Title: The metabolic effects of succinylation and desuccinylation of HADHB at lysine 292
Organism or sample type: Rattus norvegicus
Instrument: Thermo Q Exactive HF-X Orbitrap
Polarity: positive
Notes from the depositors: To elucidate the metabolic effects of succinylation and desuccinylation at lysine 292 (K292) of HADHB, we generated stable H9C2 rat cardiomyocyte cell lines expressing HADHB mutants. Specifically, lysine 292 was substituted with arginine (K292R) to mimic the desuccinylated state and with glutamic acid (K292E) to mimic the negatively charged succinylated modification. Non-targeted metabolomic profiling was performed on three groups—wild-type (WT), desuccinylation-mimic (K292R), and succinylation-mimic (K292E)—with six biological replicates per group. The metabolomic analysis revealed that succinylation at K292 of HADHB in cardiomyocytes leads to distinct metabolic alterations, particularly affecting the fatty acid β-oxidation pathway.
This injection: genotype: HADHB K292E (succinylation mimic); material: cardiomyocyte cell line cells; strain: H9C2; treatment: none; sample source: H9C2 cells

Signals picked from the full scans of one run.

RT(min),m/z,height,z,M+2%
4.01,129.0545,9.2e5,-,-
4.01,120.9664,8.7e5,-,-
4.02,315.1086,9.7e6,1,-
4.02,80.0500,8.7e6,-,-
4.02,239.0896,3.7e6,-,-
4.02,211.1333,2.3e6,-,-
4.02,251.1260,1.9e6,-,-
4.02,234.1339,1.3e6,-,-
4.02,229.1431,9.6e5,-,-
4.02,266.1599,9.4e5,-,-
4.04,732.7905,9.2e6,-,-
4.04,732.5893,9.1e6,-,-
4.04,630.3583,6.1e6,2,-
4.04,217.1063,4.9e6,-,-
4.04,299.1490,4.9e6,-,-
4.04,732.3870,4.1e6,1,-
4.04,135.0809,3.3e6,-,-
4.04,165.0763,1.3e6,-,-
4.04,246.1704,1.2e6,-,-
4.05,732.9917,5.7e6,-,-
4.05,102.5359,2.7e6,-,-
4.05,321.1305,2.6e6,-,-
4.05,508.2997,2.5e6,-,-
4.05,234.1490,1.9e6,-,-
4.05,380.2175,9.1e5,-,-
4.05,135.0438,8.5e5,-,-
4.06,733.1848,3.4e6,-,-
4.06,510.1560,1.1e6,-,-
4.06,111.0441,1.1e6,-,-
4.06,762.6887,9.4e5,-,-
4.06,209.1533,8.8e5,-,-
4.07,293.1855,1.7e6,-,-
4.09,737.4073,1.6e6,-,-
4.09,599.2834,1.2e6,-,-
4.09,599.0315,1.2e6,2,-
4.09,834.2569,9.5e5,-,-
4.10,234.9990,4.8e6,-,-
4.10,229.2278,1.8e6,-,-
4.10,468.1459,1.8e6,-,-
4.10,201.0062,1.7e6,-,-
4.10,208.9923,1.5e6,-,-
4.10,256.1342,1.1e6,-,-
4.11,302.9876,6.8e6,1,-
4.11,287.1133,3.1e6,-,-
4.11,174.1854,1.7e6,-,-
4.11,202.9696,1.0e6,-,-
4.12,548.5440,5.3e6,-,-
4.12,191.0552,3.3e6,-,-
4.12,202.5609,1.3e6,-,-
4.12,114.0172,1.1e6,-,-
4.12,265.0691,1.0e6,-,-
4.12,209.9920,1.0e6,-,-
4.12,247.1109,8.7e5,-,-
4.13,149.0448,8.2e6,-,-
4.13,167.0554,4.6e6,-,-
4.13,881.9437,4.0e6,-,-
4.13,192.0508,3.5e6,-,-
4.13,242.0578,1.7e6,-,-
4.13,177.0119,1.5e6,-,-
4.13,271.1516,1.0e6,-,-
4.13,116.0531,8.9e5,-,-
4.15,197.1176,7.6e6,-,-
4.15,880.9515,6.0e6,2,-
4.15,548.2957,4.9e6,2,-
4.15,621.6956,1.7e6,-,-
4.15,544.1432,1.3e6,-,-
4.15,484.7902,1.3e6,-,-
4.15,731.0573,1.1e6,-,-
4.16,880.9465,5.6e6,2,-
4.16,282.1526,1.9e6,-,-
4.16,300.1628,1.6e6,-,-
4.16,179.1066,1.6e6,-,-
4.17,313.1618,2.7e6,-,-
4.17,329.1571,2.0e6,-,-
4.17,410.1419,1.7e6,-,-
4.17,178.1027,1.6e6,-,-
4.17,549.0473,1.5e6,-,-
4.17,137.0961,1.4e6,-,-
4.17,364.2247,1.1e6,-,-
4.17,587.6364,1.1e6,3,-
4.17,80.9484,9.3e5,-,-
4.18,264.0469,2.9e6,-,-
4.18,248.0758,1.9e6,-,-
4.18,172.0393,1.7e6,-,-
4.18,266.0482,1.6e6,-,-
4.18,255.1588,1.5e6,-,-
4.18,171.1016,1.4e6,-,-
4.18,241.2028,1.3e6,-,-
4.18,262.2369,1.3e6,-,-
4.18,772.9208,1.2e6,-,-
4.20,488.1529,3.5e6,1,-
4.20,562.7999,1.1e6,-,-
4.20,146.0602,1.0e6,-,-
4.20,166.0322,9.5e5,-,-
4.20,128.0756,9.0e5,-,-
4.21,456.1268,3.9e6,-,-
4.21,889.8990,3.9e6,2,-
4.21,714.8856,1.3e6,-,-
4.22,180.1592,8.1e6,1,-
4.22,363.2280,2.5e6,-,-
